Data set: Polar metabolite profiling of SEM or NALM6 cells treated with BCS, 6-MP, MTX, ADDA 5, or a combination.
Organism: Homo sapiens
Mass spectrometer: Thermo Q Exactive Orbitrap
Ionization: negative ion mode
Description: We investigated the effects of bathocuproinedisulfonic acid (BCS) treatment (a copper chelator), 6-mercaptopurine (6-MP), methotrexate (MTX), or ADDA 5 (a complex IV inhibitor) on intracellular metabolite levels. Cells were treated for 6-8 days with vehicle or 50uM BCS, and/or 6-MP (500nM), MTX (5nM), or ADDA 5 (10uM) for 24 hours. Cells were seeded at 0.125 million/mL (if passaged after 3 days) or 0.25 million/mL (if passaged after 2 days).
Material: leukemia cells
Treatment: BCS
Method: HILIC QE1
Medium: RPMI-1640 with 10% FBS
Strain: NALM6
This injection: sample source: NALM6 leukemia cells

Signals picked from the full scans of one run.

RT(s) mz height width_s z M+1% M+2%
550 368.056 4.8e5 4 - - -
550 113.013 3.6e5 11 - - -
554 208.046 9.8e5 10 - - -
554 129.039 9.3e5 48 - - -
554 212.075 3.6e5 16 - - -
556 606.076 2.9e6 9 1 22 6
556 423.040 2.8e6 3 - - -
556 341.073 1.6e6 11 - - -
556 361.019 1.5e6 10 - - -
556 341.975 1.4e6 3 1 21 -
556 258.039 1.3e6 5 - - -
556 302.534 1.1e6 4 - - -
556 251.018 8.8e5 11 - - -
556 253.051 8.0e5 3 - - -
556 168.991 6.4e5 11 - - -
556 421.074 5.1e5 11 - - -
556 139.004 3.6e5 13 - - -
556 317.050 3.6e5 10 - - -
558 583.061 3.9e6 3 1 30 -
558 601.072 3.3e6 3 1 20 -
558 617.031 1.7e6 10 - - -
558 382.063 1.5e6 4 1 15 -
558 365.054 9.0e5 13 1 19 -
558 582.065 8.8e5 5 - - -
558 555.065 6.4e5 5 - - -
558 379.031 6.2e5 10 - - -
558 635.042 6.1e5 8 1 28 -
558 362.042 6.0e5 4 - - -
558 600.073 5.6e5 4 - - -
558 406.993 4.8e5 3 - - -
559 144.007 4.6e6 6 - - -
559 180.028 3.2e6 6 - - -
559 128.012 2.7e6 13 - - -
559 103.004 1.8e6 74 - - -
559 441.051 1.5e6 8 - - -
559 613.141 8.7e5 6 1 34 3
559 600.023 6.2e5 10 - - -
559 186.953 6.0e5 13 - - -
559 100.988 5.8e5 13 - - -
559 283.265 5.7e5 11 1 27 -
559 263.018 5.3e5 6 - - -
559 584.125 5.2e5 6 - - -
559 461.025 5.0e5 8 - - -
559 223.025 4.6e5 10 - - -
559 426.939 4.3e5 6 - - -
559 124.988 4.2e5 16 - - -
559 245.031 3.5e5 8 - - -
559 125.036 3.5e5 10 - - -
561 89.025 4.8e6 14 - - -
561 71.014 4.3e6 14 - - -
561 110.025 3.5e6 31 - - -
561 130.999 2.4e6 13 - - -
561 80.965 1.5e6 23 - - -
561 207.051 1.2e6 24 - - -
561 152.981 1.0e6 16 - - -
561 86.033 6.9e5 11 - - -
561 116.035 6.8e5 29 - - -
561 152.035 6.6e5 37 - - -
561 118.999 5.7e5 8 - - -
561 229.977 4.1e5 9 - - -
561 465.089 4.0e5 8 - - -
561 222.041 3.9e5 11 - - -
561 162.041 3.8e5 21 - - -
561 204.999 3.8e5 26 - - -
561 168.030 3.8e5 26 - - -
561 173.026 3.5e5 11 - - -
562 426.058 4.9e6 11 - - -
562 142.999 3.6e6 48 - - -
562 425.004 3.3e6 8 1 17 -
562 294.084 3.1e6 7 1 11 -
562 119.035 2.8e6 11 - - -
562 73.030 2.5e6 14 - - -
562 599.021 2.5e6 10 - - -
562 366.068 2.4e6 7 1 15 -
562 343.029 2.2e6 6 - - -
562 88.012 2.1e6 13 - - -
562 405.030 2.1e6 6 - - -
562 129.025 1.8e6 13 - - -
562 443.014 1.6e6 8 - - -
562 281.028 1.6e6 8 1 19 -
562 320.063 1.6e6 8 1 25 -
562 193.035 1.5e6 27 - - -
562 183.971 1.5e6 8 - - -
562 183.007 1.4e6 27 - - -
562 361.040 1.3e6 8 - - -
562 255.233 1.1e6 10 1 18 -
562 502.981 1.1e6 6 1 24 -
562 504.010 1.1e6 6 1 17 -
562 217.016 1.0e6 13 - - -
562 157.014 8.9e5 16 - - -
562 172.025 8.7e5 27 - - -
562 208.046 8.7e5 13 - - -
562 299.039 8.6e5 8 - - -
562 382.966 7.9e5 5 - - -
562 291.084 7.6e5 8 - - -
562 303.036 7.3e5 5 - - -
562 338.074 6.7e5 4 - - -
562 259.046 6.7e5 3 - - -
562 276.073 6.2e5 9 - - -
562 305.052 6.1e5 3 - - -
562 319.048 6.0e5 5 - - -
562 140.983 5.8e5 8 - - -
562 558.096 5.6e5 7 - - -
562 142.015 5.6e5 22 - - -
562 130.015 5.3e5 6 - - -
562 520.992 5.2e5 11 - - -
562 185.004 5.2e5 14 - - -
562 365.085 5.2e5 6 - - -
562 586.993 5.1e5 14 - - -
562 301.018 5.0e5 10 - - -
562 256.047 5.0e5 5 - - -
562 124.040 4.8e5 8 - - -
562 322.981 4.7e5 13 - - -
562 194.046 4.5e5 13 - - -
562 82.030 4.4e5 23 - - -
562 217.036 4.4e5 13 - - -
562 111.020 4.4e5 23 - - -
562 174.041 4.3e5 8 - - -
562 258.062 4.3e5 8 - - -
562 137.025 4.3e5 39 - - -
562 512.090 4.3e5 5 - - -
562 234.062 3.9e5 9 - - -
562 202.036 3.9e5 19 - - -
562 276.988 3.8e5 7 - - -
562 335.063 3.8e5 6 - - -
562 156.002 3.8e5 13 - - -
562 618.034 3.8e5 10 1 45 -
562 468.100 3.7e5 5 - - -
562 188.986 3.7e5 8 - - -
562 337.089 3.7e5 7 - - -
562 206.997 3.7e5 6 - - -
562 346.047 3.6e5 6 - - -
562 165.020 3.6e5 8 - - -
562 292.068 3.6e5 4 - - -
562 212.057 3.6e5 11 - - -
564 114.020 8.5e5 29 - - -
566 147.037 1.7e6 13 - - -
567 95.980 3.4e5 10 - - -
569 118.999 9.1e5 13 - - -
569 116.983 6.1e5 21 - - -
570 417.053 5.2e5 5 1 21 -
570 100.041 3.5e6 21 1 5 -
570 424.043 2.1e6 13 - - -
570 227.961 1.9e6 13 - - -
570 161.009 1.7e6 23 - - -
570 184.025 1.6e6 14 - - -
570 166.015 1.2e6 24 - - -
570 399.042 1.2e6 5 1 16 -
570 140.035 1.1e6 26 - - -
570 277.018 1.1e6 18 1 12 -
570 539.068 9.4e5 13 1 22 3
570 440.999 7.7e5 8 1 21 -
570 173.016 5.0e5 11 - - -
570 381.543 3.9e5 13 - - -
570 179.046 3.8e5 15 - - -
570 267.074 3.7e5 12 - - -
570 193.062 3.6e5 21 - - -
570 557.079 3.5e5 14 - - -
572 73.017 1.9e6 5 - - -
572 169.014 5.6e5 15 - - -
572 189.021 4.1e5 15 - - -
574 415.038 2.7e6 11 1 13 1
574 555.063 1.0e6 8 1 19 -
574 421.025 7.5e5 12 - - -
574 377.034 6.0e5 11 1 37 -
574 438.983 5.0e5 9 1 7 -
574 190.072 4.2e5 15 - - -
575 437.019 1.4e6 9 1 16 -
575 426.043 1.2e6 12 - - -
575 106.023 9.1e5 15 - - -
575 602.989 3.5e5 9 1 12 -
577 154.981 1.2e6 13 - - -
577 170.046 6.9e5 15 - - -
577 453.994 6.7e5 9 1 22 -
577 192.030 3.4e5 11 - - -
579 406.032 4.0e6 13 - - -
579 229.012 2.2e6 5 1 6 -
579 408.032 2.1e6 13 - - -
579 228.997 1.7e6 11 - - -
579 305.052 5.5e5 8 - - -
579 261.110 5.1e5 10 1 18 -
579 323.063 4.8e5 15 - - -
579 335.074 4.0e5 8 - - -
579 437.035 3.6e5 8 1 31 -
579 312.061 3.6e5 11 - - -
582 482.083 6.0e5 6 1 19 -
585 94.981 3.4e6 6 - - -
585 333.060 1.2e6 10 1 12 -
587 113.996 3.7e5 5 - - -
591 392.017 4.2e6 6 - - -
591 395.028 4.0e6 6 1 15 3
591 302.052 3.6e6 6 - - -
591 177.004 2.5e6 10 - - -
591 201.004 2.1e6 13 - - -
591 376.021 1.9e6 6 - - -
591 364.006 1.7e6 6 1 33 -
591 259.023 1.6e6 13 - - -
591 227.961 1.4e6 6 - - -
591 183.971 1.2e6 10 - - -
591 78.959 1.2e6 10 - - -
591 394.032 1.1e6 6 - - -
591 379.033 8.4e5 3 - - -
591 112.988 7.1e5 37 - - -
591 185.009 6.4e5 11 - - -
591 580.956 6.4e5 7 - - -
591 174.947 6.2e5 21 - - -
591 382.966 5.9e5 6 - - -
591 215.033 4.9e5 11 - - -
591 229.977 4.6e5 8 - - -
591 320.063 4.4e5 6 - - -
591 116.983 4.1e5 15 - - -
591 277.057 4.0e5 6 - - -
591 95.980 4.0e5 13 - - -
591 133.009 3.8e5 6 - - -
591 397.965 3.8e5 6 - - -
591 179.047 3.6e5 6 - - -
593 125.025 7.2e5 10 - - -
593 141.019 7.0e5 11 - - -
593 167.005 4.7e5 10 - - -
595 578.961 4.7e6 6 1 25 -
595 275.022 3.8e6 3 1 7 -
595 273.073 3.8e6 3 1 13 -
595 362.006 3.6e6 6 - - -
595 161.046 3.1e6 8 - - -
595 333.028 2.6e6 3 1 12 8
595 318.016 2.4e6 5 - - -
595 348.027 2.0e6 3 - - -
595 345.058 1.7e6 9 - - -
595 243.063 1.6e6 3 1 4 -
595 351.038 1.6e6 5 - - -
595 465.089 1.4e6 8 1 20 -
595 335.017 1.4e6 6 1 17 9
595 247.027 1.2e6 3 - - -
595 335.976 1.2e6 6 - - -
595 381.982 1.1e6 6 1 12 -
595 379.966 1.1e6 6 1 20 -
595 172.958 1.0e6 26 - - -
595 192.052 9.4e5 15 - - -
595 361.023 9.2e5 6 - - -
595 274.026 8.9e5 3 - - -
595 242.055 7.4e5 5 - - -
595 332.031 6.9e5 3 - - -
595 321.028 6.5e5 6 - - -
595 291.017 6.3e5 3 - - -
595 293.177 5.7e5 6 - - -
595 305.033 5.6e5 7 - - -
595 303.056 5.1e5 3 - - -
595 121.041 5.0e5 15 - - -
595 154.948 4.7e5 6 - - -
595 365.037 4.7e5 7 - - -
595 308.982 4.6e5 5 - - -
595 395.017 4.5e5 3 - - -
595 322.981 4.4e5 8 - - -
595 239.078 4.3e5 6 - - -
595 201.038 4.2e5 6 - - -
595 222.062 4.2e5 6 - - -
595 365.018 4.0e5 6 - - -
595 133.020 3.9e5 10 - - -
595 246.030 3.8e5 4 - - -
595 435.079 3.7e5 6 - - -
595 125.036 3.7e5 50 - - -
595 108.022 3.6e5 29 - - -
595 198.986 3.5e5 11 - - -
598 115.004 5.2e6 6 - - -
600 174.017 2.4e6 6 - - -
600 128.012 1.1e6 6 - - -
600 144.007 9.2e5 6 - - -
600 146.022 5.5e5 6 - - -
601 73.017 1.9e6 6 - - -
603 321.047 4.5e5 8 1 7 -
603 277.057 3.8e5 7 - - -
604 170.994 3.3e6 8 - - -
604 118.015 6.0e5 16 - - -
604 146.010 5.8e5 10 - - -
604 338.074 5.3e5 13 1 13 -
606 392.017 2.0e6 10 - - -
606 115.004 3.1e6 11 - - -
606 185.009 6.0e5 18 - - -
606 119.035 4.8e5 18 - - -
609 365.084 3.3e6 11 1 10 -
609 101.025 2.7e6 21 - - -
609 228.997 1.6e6 13 - - -
609 86.025 6.8e5 24 - - -
609 266.088 6.4e5 6 - - -
609 289.034 6.2e5 19 - - -
609 335.074 5.6e5 12 - - -
609 239.004 4.7e5 8 - - -
609 139.023 4.2e5 23 - - -
609 121.030 3.4e5 19 - - -
611 106.996 3.3e6 23 - - -
611 135.024 2.7e6 8 - - -
611 72.993 2.1e6 18 - - -
611 135.034 2.1e6 11 - - -
611 135.023 1.5e6 8 - - -
611 164.057 1.5e6 13 - - -
611 157.012 1.4e6 13 - - -
611 129.031 1.1e6 45 - - -
611 135.071 5.7e5 10 - - -
611 134.988 5.6e5 5 - - -
611 192.964 5.5e5 16 - - -
611 167.005 4.5e5 26 - - -
611 169.008 4.1e5 26 - - -
613 437.019 4.1e6 6 1 13 4
613 351.038 3.0e6 5 - - -
613 456.994 2.5e6 5 1 15 19
613 379.033 2.3e6 6 1 14 -
613 307.048 1.8e6 5 1 10 -
613 279.053 1.6e6 6 1 11 11
613 154.999 9.0e5 10 - - -
613 350.042 7.2e5 8 - - -
613 332.063 6.7e5 6 - - -
613 217.036 5.9e5 11 - - -
613 378.037 5.3e5 6 - - -
613 350.976 5.2e5 42 1 13 -
613 534.972 5.0e5 5 - - -
613 310.989 4.7e5 11 - - -
613 452.995 4.4e5 8 - - -
613 226.018 3.7e5 8 - - -
613 306.052 3.7e5 6 - - -
613 438.982 3.7e5 5 1 48 -
613 105.758 3.4e5 8 - - -
614 415.037 1.8e6 16 1 16 -
614 89.006 9.3e5 18 - - -
614 208.046 5.0e5 10 - - -
616 95.980 6.1e5 13 - - -
616 245.972 5.4e5 3 - - -
616 304.996 4.5e5 5 - - -
617 145.014 4.6e6 6 - - -
617 527.959 4.0e6 3 - - -
617 351.038 2.3e6 3 1 12 -
617 307.048 1.6e6 4 - - -
617 565.049 1.2e6 3 1 14 -
617 279.053 1.2e6 4 - - -
617 135.037 1.1e6 13 - - -
617 392.904 1.0e6 3 - - -
617 458.041 9.0e5 4 1 14 -
617 367.487 8.1e5 5 2 25 -
617 319.044 5.7e5 3 - - -
617 423.062 4.6e5 4 - - -
617 259.985 4.2e5 4 - - -
617 306.052 3.5e5 5 - - -
619 135.042 4.2e5 14 - - -
621 80.965 1.8e6 24 - - -
621 78.959 1.1e6 8 - - -
621 76.970 6.8e5 23 - - -
621 104.035 4.6e5 11 - - -
621 206.031 3.8e5 6 - - -
622 357.970 4.1e6 12 1 16 8
622 135.025 1.9e6 13 - - -
622 135.026 1.3e6 8 - - -
622 284.979 7.6e5 10 2 31 -
622 266.980 5.2e5 11 - - -
622 176.020 4.5e5 6 - - -
622 279.450 3.9e5 4 - - -
622 280.029 3.8e5 9 - - -
624 735.981 1.6e6 10 1 33 20
624 425.039 9.6e5 5 - - -
624 161.026 5.1e5 23 - - -
624 281.464 4.7e5 6 2 27 -
624 545.970 4.2e5 8 1 17 25
624 289.116 4.2e5 11 - - -
625 576.031 4.6e5 10 - - -
625 134.048 2.0e6 16 1 8 -
625 351.038 1.7e6 9 - - -
625 264.474 1.0e6 12 - - -
625 346.056 9.5e5 10 - - -
625 302.052 9.4e5 10 - - -
625 528.961 8.5e5 11 - - -
625 362.052 8.5e5 8 1 9 -
625 307.048 8.4e5 9 - - -
625 279.053 7.6e5 9 1 9 -
625 507.994 6.4e5 6 - - -
625 529.956 5.5e5 11 - - -
632 174.017 1.2e6 6 - - -
632 73.017 9.7e5 5 - - -
632 335.074 6.7e5 19 1 14 -
632 144.006 4.7e5 6 - - -
632 128.011 4.1e5 5 - - -
633 111.009 4.0e6 68 - - -
633 88.040 1.1e6 13 - - -
633 135.024 1.0e6 6 - - -
633 415.037 7.3e5 9 - - -
633 113.036 5.0e5 31 - - -
633 197.018 4.5e5 16 - - -
635 407.028 2.5e6 13 1 12 -
635 395.969 2.5e6 15 - - -
635 351.038 2.0e6 11 1 13 1
635 158.010 1.0e6 19 - - -
635 261.949 9.5e5 8 1 2 10
635 114.020 8.7e5 23 - - -
635 307.048 8.6e5 6 - - -
635 279.053 7.9e5 11 - - -
635 350.042 6.5e5 8 - - -
635 406.032 6.3e5 13 - - -
635 259.023 5.8e5 12 - - -
635 239.004 5.3e5 11 - - -
635 549.970 4.5e5 8 - - -
635 371.539 4.2e5 8 - - -
635 395.028 4.0e5 11 - - -
635 423.000 3.8e5 5 - - -
